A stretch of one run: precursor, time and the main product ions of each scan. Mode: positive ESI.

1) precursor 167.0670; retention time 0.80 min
167.0697 999
105.0224 156
138.9971 151
116.0021 142
150.0340 140
84.9555 138
108.0471 125
143.9922 116
153.0107 112
84.9769 99
164.9365 28

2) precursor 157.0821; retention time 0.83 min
157.0825 999
125.0030 48
111.1269 20

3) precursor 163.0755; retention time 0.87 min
163.0763 999
105.0296 135

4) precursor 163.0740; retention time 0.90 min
163.0702 999
105.0303 422
131.0486 214
144.1260 155
136.0498 95
106.0334 77

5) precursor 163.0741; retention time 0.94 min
163.0742 999
105.0344 151

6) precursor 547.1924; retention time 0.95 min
337.1030 999
338.1053 251
233.0718 142
234.0805 56
336.9766 47
233.0230 43
339.1087 42
490.9820 39
209.0596 36
163.0636 34
337.2242 34
262.9339 33
281.0769 31
307.0792 30
365.1278 30

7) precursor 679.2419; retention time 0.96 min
365.1332 999
337.1047 584
366.1424 268
338.1102 102
367.1388 42
364.9945 37
337.0277 31

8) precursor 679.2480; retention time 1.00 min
365.1338 999
337.1028 490
338.1052 171
366.1437 129
365.0593 90
367.1432 84
366.1060 50
339.1185 35
243.0988 32

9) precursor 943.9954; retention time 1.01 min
943.9904 999
433.9528 225
769.9585 198
362.9917 160
426.4840 157
480.4619 142
789.9593 118
565.9366 115
324.9341 112
790.0352 103
887.4944 98
633.3153 95
435.8330 83
677.6968 80
565.9964 62
453.9402 44

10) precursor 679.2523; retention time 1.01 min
365.1355 999
337.1053 602
366.1413 192
338.1041 100
367.1238 49
339.0898 38
365.0332 37
365.0070 30

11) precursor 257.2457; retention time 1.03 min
165.0766 999
191.0067 945
81.0682 904
163.0764 837
105.0326 756
239.0957 675
209.0050 553
207.0445 500
177.1355 486
191.1094 459
97.0659 297

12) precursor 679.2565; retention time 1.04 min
365.1331 999
337.1023 519
366.1355 211
338.1062 138
337.0618 102
367.1426 35
364.8297 33
366.0694 32
547.0840 32

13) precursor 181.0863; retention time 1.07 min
107.0872 999
123.9308 246

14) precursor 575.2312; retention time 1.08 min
365.1320 999
337.0927 932
261.1122 506
338.1068 418
366.1415 303
234.0896 165
233.0777 156
365.0662 146
261.0410 140
262.1150 126
250.9549 100
367.1564 99
323.0952 95
338.0768 91
389.0354 85
339.1014 81
357.2251 81
336.9950 75
529.2921 71
215.0230 63
339.2035 51
264.1221 47

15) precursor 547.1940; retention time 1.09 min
337.1027 999
338.1027 247
233.0726 221
337.0415 130
336.9970 42
365.1322 41
160.9928 32
425.1834 32
334.9850 31
339.0846 30

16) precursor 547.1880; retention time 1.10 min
337.1010 999
338.1099 236
233.0759 118
234.0688 40
263.0276 37
403.1133 36
234.0416 35

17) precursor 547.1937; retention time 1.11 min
337.1001 999
338.1037 231
365.1333 107
233.0612 75
366.1302 53
325.0985 49
338.0593 46
495.1418 44
337.9703 42
361.2701 42
543.9360 40
508.0982 39
339.1206 38
365.0215 38
339.0861 36
359.2475 36
327.8605 31
366.1616 30

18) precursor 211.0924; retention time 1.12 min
149.0622 999
105.0346 482
187.0070 97
190.9491 91
150.0531 90
200.0547 79
123.1202 75
111.1031 68
177.0168 63

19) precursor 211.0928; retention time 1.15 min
149.0618 999
105.0328 747
149.0443 507
106.0353 195
75.0088 129
193.0877 129
166.0831 118
161.9861 84
149.1617 45
182.9461 39

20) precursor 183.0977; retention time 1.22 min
131.9803 999
159.9004 500
165.0836 444

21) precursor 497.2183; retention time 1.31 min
337.0963 999
338.1073 182
339.1043 112
262.0797 40
366.1274 34
340.1140 30

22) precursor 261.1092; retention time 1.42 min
225.1497 999
100.9778 888
245.1133 888
183.0979 791
125.1025 777
217.0676 596
163.1572 583
243.0208 527
259.1146 513
233.0325 430

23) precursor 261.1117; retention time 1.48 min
261.1116 999
219.9231 145
123.0441 92
143.1062 78
179.0648 75
259.2054 39

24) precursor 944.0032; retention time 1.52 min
944.0067 999
321.8867 96
740.1474 83
461.0594 78
545.9884 68
901.9128 68
479.0891 58
524.0625 57
715.1237 55
663.2967 52
761.3019 52
432.9130 50
490.9763 50
677.9812 50
751.8940 50
518.8838 47
629.0016 42
260.1050 38
262.1666 37
566.9325 37
381.0994 35
555.9888 34

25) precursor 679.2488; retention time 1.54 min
365.1328 999
337.1024 596
366.1402 226
338.0945 159
339.1038 72
367.1237 63
337.0549 59
366.0538 38
365.0421 37
338.0475 35
251.1655 31

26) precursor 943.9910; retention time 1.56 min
943.9958 999
889.0480 120
585.0768 99
603.1736 97
337.1029 94
803.1686 94
345.9270 92
321.9236 89
567.9658 85
319.9335 84
277.0578 80
291.1596 75
476.8828 73
733.9255 70
860.7869 70
660.1447 66
239.1119 57
941.4866 57
669.0519 56
621.9273 52
886.1747 49
902.0778 49

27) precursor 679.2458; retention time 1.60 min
365.1361 999
337.1058 624
366.1408 170
338.1079 102
366.0829 47
367.1472 38
421.1502 32
364.9959 31

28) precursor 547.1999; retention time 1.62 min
337.1056 999
338.1031 233
233.0759 184
339.1014 90
337.0117 58
340.9079 32

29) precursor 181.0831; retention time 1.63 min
181.0814 999
164.0413 45
105.0316 39
104.9497 39
159.9730 30
99.9512 29
177.9812 23

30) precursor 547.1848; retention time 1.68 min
337.1040 999
338.1059 180
233.0710 107
339.1120 72
285.0842 36
337.0111 31
365.1515 31

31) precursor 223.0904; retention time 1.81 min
223.0907 999
105.0329 115
193.0496 87
163.0427 59
123.1240 46
199.9605 42

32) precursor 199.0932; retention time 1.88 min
199.0935 999
183.1055 176
181.0812 152
97.0677 115
158.9770 102

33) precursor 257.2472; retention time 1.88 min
141.0861 999
180.1083 845
139.0389 679
250.9261 679
163.0818 641
189.0875 615
193.0979 615
138.9941 576
194.0809 564
175.0665 538
239.1177 538
238.0661 448
225.0068 141

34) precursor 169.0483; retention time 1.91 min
169.0448 999
141.0656 119
151.0661 107
140.0941 89
109.0766 33

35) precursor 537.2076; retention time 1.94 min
337.1024 999
338.1082 168
338.0798 123
337.0308 122
223.0712 66
223.0900 58
225.0789 55
105.0283 41
336.9372 41
207.0642 36
225.1087 36
220.0241 31
267.1591 31
339.2393 31
322.1325 31

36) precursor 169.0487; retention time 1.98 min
169.0461 999
126.0299 129
141.0330 120
141.0599 109
151.0765 76
109.0298 52
151.0345 50
83.0839 49
110.0345 48
111.0477 46
154.0202 40
140.9359 33
93.9835 14

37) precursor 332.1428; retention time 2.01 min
149.0581 999
315.1342 227
150.0636 158
313.0727 137
105.0360 100
167.0490 97
287.0699 95
235.0514 93
240.2367 93
151.0429 90
303.0700 81
244.1067 70
279.2077 70

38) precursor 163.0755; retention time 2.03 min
105.0339 999
91.0574 563
97.9955 494
141.9773 448
134.0606 126

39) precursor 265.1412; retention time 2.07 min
203.1039 999
247.1480 814
175.0876 687
229.1039 659
201.1297 588
211.1082 524
145.0388 510
179.0603 453
119.0775 439
163.0680 432
113.0620 418
189.1247 376
247.0858 347
203.0741 340
175.1065 326
231.1348 326
228.1261 297
105.0809 290
159.1110 290
247.1054 290
171.1202 283
187.1187 248

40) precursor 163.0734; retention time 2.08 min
163.0725 999
105.0353 138
116.0042 97

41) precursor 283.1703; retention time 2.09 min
283.1742 999
133.0878 644
247.2361 261
177.1164 249
111.0786 228
97.0713 222
265.2566 219
129.0784 213
176.0921 194
149.1220 191
180.0121 185
97.0828 179
89.0606 161
253.0273 161
207.1319 152
266.1766 149
279.1631 140
192.1593 128
249.1075 128
177.1673 115
263.1271 115
243.0631 112

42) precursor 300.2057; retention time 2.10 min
283.1765 999
177.0912 312
205.0909 280
137.0565 251
97.0932 225
281.0920 222
229.0725 203
259.0603 203
133.0764 189
258.2321 182
185.9995 178
134.0272 174
285.1047 174
283.0416 167
284.1557 167
111.0986 160
239.0893 160
251.0967 156
206.1547 149
245.2330 145
225.2144 142
239.2347 134

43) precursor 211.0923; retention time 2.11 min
149.0583 999
173.0845 233
211.0914 199
193.1709 184
167.0681 153
127.0439 144
107.0358 129
105.0178 120

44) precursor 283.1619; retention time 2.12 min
265.2561 999
221.1876 912
195.1747 786
259.0380 728
97.0903 640
112.1199 631
251.0620 601
199.1483 572
247.2374 553
149.0536 504
99.0461 495
265.2326 495
263.1750 475
125.0984 466
153.1299 466
267.1326 398
177.0406 388
223.0985 388
137.1255 369
193.0824 369
121.1013 349
281.0970 330

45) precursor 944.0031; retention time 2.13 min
943.9937 999
343.0665 134
941.0269 120
457.1439 116
500.1303 114
549.3460 110
588.0720 98
413.1414 96
518.1608 90
445.1056 88
583.0620 87
687.1868 87
428.0324 85
294.0404 77
484.0243 73
594.2278 73
565.9576 67
489.8719 65
495.9890 65
654.0779 63
279.1115 59
365.1775 51

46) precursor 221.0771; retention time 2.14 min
221.0746 999
103.0712 157
106.0297 154
161.0895 132
216.9745 127
216.9527 124
151.9184 110

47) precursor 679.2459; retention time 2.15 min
365.1331 999
337.1022 571
366.1396 211
338.1118 181
338.0724 52
337.0385 48
366.1013 42
367.1162 31

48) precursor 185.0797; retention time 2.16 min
185.0769 999
154.0560 217
153.0607 182
170.0582 127
153.0359 110
86.9953 103
157.0856 80
167.1429 75
127.0888 72
126.9604 71
155.0329 64
141.0829 54
125.0647 36
170.2027 35

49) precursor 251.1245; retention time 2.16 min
251.1233 999
234.1477 104
245.1056 45
243.1026 43
235.1297 42
183.0580 41
165.0869 30
207.0988 26
233.0795 24
239.0415 12

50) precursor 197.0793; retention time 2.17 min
179.0739 999
161.0977 712
125.0340 691
170.0954 616
181.0203 574
151.0344 446
181.0865 446

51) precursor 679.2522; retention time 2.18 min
365.1326 999
337.1040 477
366.1336 164
338.1055 86
367.1366 35
366.0490 35

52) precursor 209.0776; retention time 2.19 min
209.0755 999
194.0484 103
105.0351 93
152.0418 73
149.0589 72
196.0630 56
166.0611 54
99.0361 51
203.0385 49
197.0873 47
162.0078 44
149.1403 40
125.0183 36
106.9125 16

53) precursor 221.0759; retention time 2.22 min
221.0745 999
195.1063 128
203.1181 113
177.1035 98
197.0105 90
167.1142 81
219.0678 68
129.0887 64
215.0057 49
119.0876 32

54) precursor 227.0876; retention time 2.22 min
227.0853 999
211.0967 494
149.0578 337
167.0684 317
209.0856 313
125.0908 274
145.9201 270
195.1047 262
156.0839 255
178.0683 247
212.0592 243
150.0410 223
127.0388 219
212.0956 215
225.0685 204
181.0808 188
150.0966 180
170.0610 176
183.0335 176
167.1142 165
209.0597 157
191.0629 149

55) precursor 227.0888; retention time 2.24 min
167.0712 999
149.0635 523
167.0947 501
209.0770 480
178.0536 471
168.0748 398
209.0376 350
209.1249 307
115.0788 290
211.0856 281
125.0446 268
199.0984 264
175.0069 260
211.1286 255
151.0783 251
166.0570 246
167.0179 242
211.0994 242
181.1097 229
210.0320 229
211.0379 203
163.0003 195

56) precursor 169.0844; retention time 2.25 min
169.0816 999
141.0568 248
123.0082 227
151.0580 223
151.0979 190
126.0347 161

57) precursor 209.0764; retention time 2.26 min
209.0774 999
149.0612 270
194.0370 220
105.0070 218
181.1193 184
86.1064 160
190.1055 142
194.0601 118
124.8973 47

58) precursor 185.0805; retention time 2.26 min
185.0773 999
125.0559 238
139.0285 205
160.9551 205
98.9696 136
127.0773 133
105.0298 120
170.0381 113
153.0566 105
96.0195 72
177.9540 49

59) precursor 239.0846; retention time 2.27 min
163.0682 999
109.0984 956
165.0888 793
95.0904 724
169.0586 491
106.0674 431
105.0348 413
191.0435 370
221.1190 362
223.0998 103

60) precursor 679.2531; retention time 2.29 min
365.1329 999
337.1035 452
338.1094 113
366.1234 109
365.0699 79
367.1273 31
366.0674 31

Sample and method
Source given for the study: environmental samples
MS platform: maXis
Treatment: cadaver decomposition
Method: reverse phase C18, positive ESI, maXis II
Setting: semi-arid steppe facility
Material: soil swab near human cadaver
Data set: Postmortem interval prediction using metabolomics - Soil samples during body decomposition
